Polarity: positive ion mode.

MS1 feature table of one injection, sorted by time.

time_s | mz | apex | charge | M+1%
798 | 243.882 | 1.0e2 | - | -
798 | 691.278 | 6.3e1 | - | -
798 | 721.265 | 5.4e1 | - | -
798 | 375.252 | 4.2e1 | - | -
798 | 617.413 | 5.8e1 | - | -
799 | 659.268 | 7.2e1 | - | -
799 | 843.513 | 5.6e1 | - | -
799 | 673.439 | 4.8e1 | - | -
799 | 431.189 | 4.6e1 | - | -
799 | 375.263 | 4.1e1 | - | -
800 | 140.989 | 1.0e2 | - | -
800 | 641.433 | 5.0e1 | - | -
800 | 409.258 | 5.0e1 | - | -
801 | 615.404 | 1.1e2 | - | -
801 | 789.472 | 5.3e1 | - | -
801 | 186.977 | 5.0e1 | - | -
802 | 703.264 | 5.2e1 | - | -
802 | 111.518 | 5.2e1 | - | -
803 | 654.268 | 5.4e1 | - | -
803 | 669.274 | 4.7e1 | - | -
803 | 633.397 | 1.2e2 | - | -
803 | 598.399 | 5.5e1 | - | -
803 | 641.422 | 4.8e1 | - | -
803 | 223.984 | 4.1e1 | - | -
804 | 433.195 | 5.4e1 | - | -
804 | 354.266 | 4.8e1 | - | -
804 | 529.345 | 8.1e1 | - | -
804 | 117.959 | 6.7e1 | - | -
804 | 706.267 | 5.2e1 | - | -
805 | 723.270 | 4.3e1 | - | -
805 | 595.390 | 1.2e2 | 1 | 43
805 | 659.435 | 8.2e1 | - | -
805 | 646.427 | 7.2e1 | - | -
805 | 471.696 | 7.1e1 | - | -
805 | 858.528 | 4.7e1 | - | -
806 | 449.204 | 1.3e2 | 2 | 53
806 | 900.535 | 5.4e1 | - | -
806 | 721.258 | 4.4e1 | - | -
806 | 383.253 | 4.4e1 | - | -
807 | 634.412 | 6.5e1 | - | -
